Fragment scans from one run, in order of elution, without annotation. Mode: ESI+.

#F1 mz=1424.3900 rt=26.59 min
325.007	165
326.039	76
326.999	80
340.936	420
342.021	54
355.017	999
356.038	168
358.958	56
369.124	61
414.959	117
428.405	54
429.010	879
430.036	284
502.428	49
503.041	449
504.145	247
726.104	53
1391.454	186
1392.297	75
1404.789	64
1407.131	181
1408.063	79

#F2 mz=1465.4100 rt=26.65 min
1293.114	269
1312.547	232
1360.150	132
1374.880	999
1391.510	367
1409.782	286
1416.720	367
1432.433	345
1447.360	158
1448.145	148
1456.153	624

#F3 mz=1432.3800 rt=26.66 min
101.877	530
136.116	516
149.044	571
149.116	570
152.817	541
163.883	718
192.065	520
231.790	590
273.765	577
290.874	555
473.871	532
478.775	591
570.558	542
592.134	648
632.722	602
982.000	781
1046.859	616
1136.126	578
1416.335	999
1417.306	586

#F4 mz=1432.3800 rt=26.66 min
327.054	339
327.913	301
343.113	606
344.076	328
355.048	473
356.081	499
357.103	654
358.061	516
359.019	277
417.312	462
417.987	270
429.041	349
430.013	399
431.069	955
432.118	999
433.081	503
444.150	273
504.227	296
505.097	495
506.111	425
508.099	395
1413.551	294

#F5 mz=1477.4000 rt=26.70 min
1069.055	203
1083.895	102
1117.054	181
1128.829	263
1129.544	141
1221.005	97
1255.060	109
1344.976	128
1345.639	140
1404.983	152
1415.652	289
1416.308	203
1417.521	838
1418.995	179
1431.054	130
1447.250	233
1448.563	136
1449.321	180
1450.194	369
1459.232	999
1460.012	547
1469.726	209

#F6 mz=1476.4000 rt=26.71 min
1112.769	196
1142.059	205
1145.874	184
1151.848	129
1232.039	258
1335.289	165
1344.380	192
1388.066	377
1389.213	149
1394.865	358
1402.451	158
1416.562	999
1418.470	88
1419.115	121
1423.931	211
1449.069	151
1451.198	243
1453.221	178
1457.861	741
1458.879	619
1461.282	114
1467.789	444

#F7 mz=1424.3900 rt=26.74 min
325.066	207
327.015	112
340.980	451
342.974	13
354.974	775
355.768	25
359.137	41
369.121	46
373.258	20
402.860	13
415.059	67
428.970	999
487.243	41
502.974	668
577.177	46
651.206	36
798.929	15
945.339	19
1169.212	15
1220.162	30
1363.633	15
1391.430	27

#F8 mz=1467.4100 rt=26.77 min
1207.314	195
1211.125	199
1242.304	82
1351.078	38
1376.840	107
1404.905	86
1421.214	243
1448.786	153
1449.798	999
1450.949	121

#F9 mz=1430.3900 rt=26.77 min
324.948	289
341.017	267
341.989	307
343.034	321
355.077	593
355.940	289
356.971	999
359.187	289
416.058	301
428.995	700
430.072	912
431.061	858
432.111	864
433.115	870
503.095	434
505.045	671
506.060	351
507.023	345
1369.806	326
1371.920	282
1411.557	322
1412.267	619

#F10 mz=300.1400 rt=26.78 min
101.108	38
106.046	26
114.020	27
128.043	100
141.168	35
152.153	162
170.092	53
182.019	36
185.935	149
207.104	399
225.269	100
237.295	31
241.286	53
242.300	139
242.978	72
254.210	119
256.028	26
258.107	61
264.175	77
270.323	78
282.262	541
283.238	999

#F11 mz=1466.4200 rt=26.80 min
308.279	132
357.333	287
618.669	218
950.847	146
1074.209	325
1084.242	195
1150.707	352
1194.297	129
1264.087	164
1306.266	405
1320.384	124
1350.118	200
1406.574	148
1408.880	295
1425.021	328
1431.191	154
1432.236	354
1436.209	314
1447.959	887
1449.204	999
1449.928	192
1455.173	166

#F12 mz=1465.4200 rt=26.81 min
695.362	223
853.182	145
942.612	155
946.464	152
1052.972	297
1109.124	156
1117.018	238
1142.681	186
1247.072	235
1307.220	220
1332.991	405
1350.796	186
1361.288	266
1391.428	233
1405.321	298
1407.460	451
1411.103	152
1426.000	333
1435.736	223
1446.907	999
1447.892	871
1448.652	296

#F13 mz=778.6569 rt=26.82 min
95.085	84
137.037	71
207.182	63
209.012	294
211.027	112
221.048	710
223.280	72
225.005	104
227.023	144
237.043	999
239.058	617
253.038	456
255.053	161
271.047	141
333.154	71
334.673	71
403.897	72
469.433	71
522.758	70
551.728	72
596.903	77
692.219	66

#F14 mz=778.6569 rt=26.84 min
731.445	57
742.212	15
743.486	999
744.127	18
759.918	10
760.742	109
761.578	210
762.748	23

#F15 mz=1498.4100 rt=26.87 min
325.002	101
327.035	38
341.090	413
355.016	804
358.863	70
371.099	145
415.092	210
428.997	999
489.066	101
503.157	429
577.119	66
651.149	75
873.191	88
1169.294	24
1242.172	272
1452.057	206
1463.137	341
1464.771	115
1465.441	15
1478.562	28

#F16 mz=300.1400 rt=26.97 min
114.018	21
133.969	47
139.173	76
146.010	38
168.200	65
185.046	58
191.037	66
203.099	102
212.252	39
227.773	55
238.952	96
240.003	177
241.102	125
242.189	77
244.193	30
254.965	83
258.015	195
264.157	313
265.186	59
271.057	170
282.077	228
283.134	999

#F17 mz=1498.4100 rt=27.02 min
341.009	292
354.962	426
358.879	90
415.045	179
429.113	999
474.768	55
502.997	387
1338.123	89
1408.141	105
1409.203	65
1437.119	59
1444.991	69
1449.988	277
1450.953	220
1452.045	132
1455.183	72
1457.058	62
1463.043	53
1468.535	81
1480.126	510
1481.067	376
1482.742	65

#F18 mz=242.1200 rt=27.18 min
113.110	26
125.095	27
130.138	42
139.164	33
143.114	37
154.001	55
169.150	137
181.981	999
183.081	236
184.094	80
185.171	43
196.090	134
197.218	67
198.195	33
199.127	98
200.147	155
201.052	44
206.122	144
213.959	61
214.919	38
224.279	637
225.279	297

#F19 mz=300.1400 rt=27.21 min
109.126	235
110.102	140
113.076	340
114.076	178
137.126	106
141.084	290
152.047	110
152.853	83
164.138	290
169.187	521
172.150	127
205.229	84
222.082	314
240.186	999
243.096	319
254.192	267
255.130	136
268.221	436
281.317	103
282.317	874
283.290	638
286.069	168

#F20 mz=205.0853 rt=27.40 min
104.139	141
105.141	135
109.050	14
115.033	13
129.087	20
135.148	21
137.160	18
144.011	13
148.994	999
159.174	25
161.079	57
163.108	116
163.948	71
177.192	43
187.114	116
188.185	21

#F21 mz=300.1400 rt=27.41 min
84.107	32
100.123	123
137.114	70
147.101	29
152.042	61
152.915	111
162.188	41
167.103	39
168.128	167
186.107	42
188.139	50
201.202	77
230.107	103
238.010	32
240.235	52
241.194	153
242.296	42
254.192	89
255.044	92
256.273	54
282.249	145
283.131	999

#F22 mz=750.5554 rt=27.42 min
433.380	96
489.416	71
494.446	97
519.564	72
561.638	93
626.617	74
645.138	98
663.356	199
665.152	188
684.286	107
687.556	168
690.596	95
691.426	135
692.430	292
695.428	72
706.506	78
715.667	91
723.407	116
731.720	105
732.675	999
733.601	367
741.926	126

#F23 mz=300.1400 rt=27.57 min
84.115	49
106.126	55
114.042	306
126.941	121
140.135	216
144.105	37
180.978	58
197.144	75
208.067	41
212.837	92
216.166	42
240.291	347
241.264	64
242.087	55
254.244	220
257.147	99
258.105	75
264.307	113
268.061	54
282.294	451
283.252	999
284.116	74

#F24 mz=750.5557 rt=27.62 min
193.160	26
297.177	38
338.338	30
382.401	30
392.908	32
491.385	25
573.171	38
620.354	45
635.657	24
663.297	109
665.548	54
689.477	23
690.676	62
691.817	54
692.602	41
704.497	32
714.674	72
715.555	64
723.584	53
732.704	999
733.685	101
741.629	42

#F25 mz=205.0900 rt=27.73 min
104.078	123
121.143	24
135.018	34
149.055	999
159.138	29
163.028	17
163.929	18
195.086	11

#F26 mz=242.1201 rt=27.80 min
98.056	94
99.017	63
109.086	30
128.146	30
139.103	27
142.067	36
147.034	33
164.100	29
165.109	60
168.010	77
169.089	211
180.183	55
182.110	830
183.103	174
183.995	129
196.045	174
197.103	33
212.232	66
214.200	34
215.235	28
224.120	999
225.087	320

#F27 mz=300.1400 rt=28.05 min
98.024	89
99.063	41
123.014	120
124.094	312
151.111	114
152.018	199
156.188	66
167.188	59
186.073	80
204.257	52
205.245	38
207.228	62
224.163	57
226.056	68
227.201	80
236.151	116
240.057	64
245.229	238
264.130	31
265.107	89
282.250	364
283.169	999

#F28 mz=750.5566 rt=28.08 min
416.082	187
603.075	131
614.879	148
619.064	127
662.820	220
663.421	271
665.426	194
674.484	217
682.451	106
687.601	112
688.771	163
690.106	372
690.876	138
692.262	299
704.517	152
705.660	104
714.612	145
715.501	312
731.957	279
732.620	999
733.540	479
740.705	250

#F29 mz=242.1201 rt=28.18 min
98.006	46
110.022	64
111.048	59
111.991	61
127.989	63
140.031	97
153.128	54
168.099	60
169.124	334
170.197	71
171.098	49
181.955	999
183.010	117
184.118	78
185.059	82
196.159	167
199.180	63
200.053	303
206.214	129
214.168	51
223.937	941
225.184	263

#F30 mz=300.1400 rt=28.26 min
97.091	121
128.132	381
157.092	119
168.162	126
180.174	141
195.021	81
205.161	80
210.111	278
212.182	84
215.255	120
220.112	240
225.061	124
239.909	677
241.195	189
245.076	112
257.033	111
258.286	169
264.139	240
271.085	94
282.168	686
283.129	999
283.920	170

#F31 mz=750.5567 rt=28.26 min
92.031	698
93.897	867
103.086	845
106.034	762
125.914	746
141.959	834
253.721	725
458.382	999
465.508	964
555.689	802
585.859	784
634.574	835
670.326	771
687.676	939

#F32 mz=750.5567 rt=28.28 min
489.170	105
503.308	127
505.425	99
614.253	81
637.380	83
661.664	79
662.832	115
663.497	200
665.331	111
688.349	84
690.388	261
691.322	158
692.361	175
693.475	153
704.455	85
712.235	84
714.294	153
715.597	165
731.814	178
732.595	999
733.580	266
741.555	114

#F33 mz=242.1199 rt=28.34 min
81.973	69
98.084	139
106.129	59
128.092	74
142.058	52
145.036	51
156.088	53
164.117	97
167.007	91
168.165	206
169.066	471
182.027	959
183.094	251
185.207	148
196.239	148
199.928	448
200.781	164
207.229	71
214.110	72
223.131	127
224.198	999
225.141	344

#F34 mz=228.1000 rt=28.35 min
112.080	60
123.167	66
134.965	88
138.072	65
140.068	97
152.120	167
156.110	115
168.011	426
169.211	397
170.120	292
172.172	61
183.064	64
184.115	82
186.145	273
187.058	114
191.198	70
192.188	374
193.216	296
200.178	68
204.963	175
210.190	999
211.221	607

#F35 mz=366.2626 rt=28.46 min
105.128	46
123.054	45
169.047	110
179.215	54
203.905	48
236.092	52
238.172	70
247.156	75
279.098	220
281.114	116
288.184	75
302.140	65
306.059	274
307.103	135
308.237	193
309.163	162
324.297	51
330.006	91
331.258	248
332.180	77
348.288	999
349.221	626

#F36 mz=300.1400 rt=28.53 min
100.081	104
112.949	99
167.070	94
170.081	140
183.156	74
186.088	140
214.244	91
218.265	140
226.071	85
227.165	116
240.203	283
244.853	89
254.124	351
255.263	94
256.171	84
258.171	79
265.250	231
271.016	134
272.324	115
282.112	999
283.140	835
289.755	106

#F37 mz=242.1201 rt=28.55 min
98.110	382
109.147	50
114.149	70
121.159	50
124.014	38
130.162	81
142.182	62
154.126	129
165.146	49
169.164	357
178.115	37
182.016	999
183.023	201
183.796	274
185.096	113
195.130	64
199.136	69
200.065	227
201.074	46
214.207	225
224.234	575
225.279	592

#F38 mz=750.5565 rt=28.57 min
379.211	155
425.221	118
565.407	110
607.284	106
620.288	141
646.284	106
656.330	141
663.445	229
665.136	456
673.575	122
676.458	104
690.573	406
691.661	156
692.348	417
697.121	133
705.666	132
714.319	208
715.515	334
731.737	459
732.585	999
733.442	353
742.012	141

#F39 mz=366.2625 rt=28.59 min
181.163	97
193.101	88
222.099	82
236.169	105
249.213	97
253.135	96
261.286	75
278.126	174
279.037	183
293.322	104
303.372	79
306.217	310
307.187	156
308.260	193
309.136	142
310.328	87
320.272	92
322.292	82
323.288	82
331.272	198
348.184	999
349.279	693

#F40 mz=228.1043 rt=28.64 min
109.047	59
110.996	117
112.136	84
114.036	98
116.099	71
126.912	112
155.114	184
156.187	137
168.020	546
169.109	206
170.062	441
175.163	76
182.217	160
186.171	414
187.029	117
192.155	826
193.225	273
200.121	233
205.043	85
209.039	62
210.081	999
211.161	645

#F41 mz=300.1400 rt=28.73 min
114.103	48
122.090	18
123.065	169
155.060	35
167.063	23
196.217	58
202.092	20
205.136	25
211.252	47
212.192	73
215.084	218
240.248	88
241.208	64
254.204	272
255.079	35
256.234	53
258.182	41
268.091	67
282.264	512
283.194	999
288.128	40
290.251	40

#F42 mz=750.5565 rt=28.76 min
94.034	568
102.127	999
111.863	615
138.176	646
138.820	507
153.057	613
171.138	556
250.043	597
382.134	654
589.050	612
629.415	679
651.194	657

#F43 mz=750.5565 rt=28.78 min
403.448	84
448.306	93
494.305	85
519.258	95
586.304	79
598.729	79
614.494	90
615.191	81
615.811	113
620.485	119
645.934	116
663.612	265
665.419	251
676.403	83
687.406	206
690.543	265
692.487	335
707.576	76
715.050	103
715.862	72
732.500	999
733.702	275

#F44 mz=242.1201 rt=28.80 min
98.001	150
109.016	43
114.117	51
138.105	59
142.009	106
156.145	40
156.986	59
160.026	97
169.117	455
181.072	39
182.047	993
183.099	169
184.189	96
196.079	274
198.017	34
199.114	42
200.089	146
207.197	98
213.241	76
214.182	100
224.156	999
225.107	470

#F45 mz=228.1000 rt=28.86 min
98.088	82
111.907	55
114.032	54
133.934	104
138.032	84
140.059	79
143.946	73
145.884	81
150.098	145
168.144	227
169.131	119
169.984	737
182.154	272
185.120	80
186.084	579
186.951	377
192.149	827
193.055	114
198.021	78
200.152	165
210.142	999
211.115	700

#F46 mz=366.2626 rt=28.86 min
95.086	376
101.060	386
111.117	432
115.111	400
123.042	425
123.117	650
128.843	368
146.844	322
149.133	410
152.103	345
161.986	366
211.042	353
247.220	374
279.120	399
306.171	328
320.292	579
330.208	536
348.219	999
348.329	592

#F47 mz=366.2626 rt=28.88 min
97.131	79
123.089	151
124.128	102
193.177	62
208.207	57
236.263	61
265.275	75
273.183	63
279.332	110
294.300	72
295.185	74
305.326	147
306.207	418
307.168	201
308.153	86
309.190	137
320.316	102
322.260	70
330.219	140
331.135	97
348.241	999
349.210	799

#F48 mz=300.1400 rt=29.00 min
97.902	32
114.089	82
123.112	141
137.109	36
138.093	108
142.009	137
165.043	47
169.131	136
171.163	28
201.027	41
204.243	43
212.226	100
221.944	44
223.280	226
225.082	27
236.228	33
241.150	292
245.142	97
259.022	25
264.069	285
282.253	999
283.188	350

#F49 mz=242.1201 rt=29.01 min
106.079	49
114.132	38
120.915	51
128.077	72
137.142	33
140.106	67
142.112	36
153.177	30
154.159	46
155.102	49
169.173	143
179.080	50
182.040	999
182.862	170
186.137	28
194.135	42
196.222	169
198.233	57
200.046	170
211.261	56
224.136	872
225.141	277

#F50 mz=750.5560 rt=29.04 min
123.079	531
146.041	490
231.222	487
241.967	485
328.270	463
340.151	558
400.710	486
536.615	529
603.150	546
650.048	533
711.010	562
750.548	999

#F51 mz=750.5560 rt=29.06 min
311.223	109
459.429	110
614.162	126
615.117	178
634.599	131
650.629	118
662.424	124
663.454	137
664.815	117
665.514	206
670.171	126
675.043	128
687.701	200
690.328	362
691.525	401
692.459	404
713.492	148
714.649	158
715.733	201
718.550	131
732.444	999
733.488	464

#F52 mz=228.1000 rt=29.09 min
112.068	64
125.022	105
126.020	144
128.061	105
136.134	68
140.041	91
148.178	98
149.895	119
168.045	558
168.977	672
169.984	817
170.998	96
182.078	454
183.141	79
184.182	155
186.116	304
186.983	288
192.183	662
193.047	252
196.009	143
200.052	170
211.174	999

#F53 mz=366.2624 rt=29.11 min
99.082	54
123.104	83
124.132	71
141.079	78
193.192	77
236.277	116
278.312	203
279.241	106
281.304	65
284.323	126
293.364	74
295.350	62
303.295	69
306.240	313
307.253	314
308.244	220
309.196	137
321.272	62
324.351	97
331.354	90
348.302	999
349.291	750

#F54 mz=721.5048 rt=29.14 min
110.133	232
123.042	636
150.109	252
177.960	220
181.083	472
197.078	514
211.097	303
220.877	290
220.883	292
225.120	246
271.113	302
303.682	236
332.847	260
357.148	810
369.176	239
371.162	999
372.159	388
463.044	254
593.196	261
623.396	236
688.384	232

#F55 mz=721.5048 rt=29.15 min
329.135	171
387.146	227
419.266	146
501.456	149
575.406	140
585.432	325
591.307	315
595.298	578
619.026	153
634.666	154
635.431	142
636.256	541
647.271	481
661.416	999
662.676	241
663.498	457
664.491	295
677.463	145
685.401	296
702.554	438
703.468	830
704.482	320

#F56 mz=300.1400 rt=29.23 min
80.913	70
82.900	77
124.845	264
125.987	86
132.070	37
168.128	493
180.990	45
190.015	222
210.096	93
212.995	59
216.006	147
220.056	45
236.080	50
240.175	618
245.046	200
254.099	97
258.076	146
259.021	69
264.157	92
272.046	209
282.084	900
282.970	999

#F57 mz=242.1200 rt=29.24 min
98.093	111
102.023	54
123.062	45
138.038	35
153.144	48
164.138	101
168.090	50
168.996	173
178.085	48
179.065	45
181.956	999
183.010	242
184.085	113
185.146	78
196.134	183
197.119	42
199.247	60
200.094	116
200.992	47
214.153	81
223.979	781
225.100	355

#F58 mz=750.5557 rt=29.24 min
95.911	286
123.042	361
134.862	330
144.026	332
182.832	320
319.799	371
379.884	343
389.229	341
389.370	322
519.458	438
624.968	446
658.800	368
716.716	346
750.552	999

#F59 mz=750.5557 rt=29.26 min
490.387	125
511.293	149
519.173	120
579.393	126
614.536	160
615.274	158
618.633	130
620.355	265
634.507	268
662.976	242
665.291	589
666.076	156
676.287	122
690.210	376
691.509	228
692.474	387
714.473	186
715.644	281
723.431	128
731.950	239
732.731	999
733.476	206

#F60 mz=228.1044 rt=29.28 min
98.112	136
106.134	75
110.067	214
125.861	78
128.047	73
144.076	67
154.194	68
156.167	101
164.138	74
167.137	64
168.176	544
169.104	356
170.066	788
172.065	90
175.207	216
182.088	252
184.827	83
186.175	480
187.010	431
192.231	515
210.203	999
211.186	993

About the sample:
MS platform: LTQ Velos ETD
Method: LC-MS/MS lipidomics, positive mode
Run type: blank
Project: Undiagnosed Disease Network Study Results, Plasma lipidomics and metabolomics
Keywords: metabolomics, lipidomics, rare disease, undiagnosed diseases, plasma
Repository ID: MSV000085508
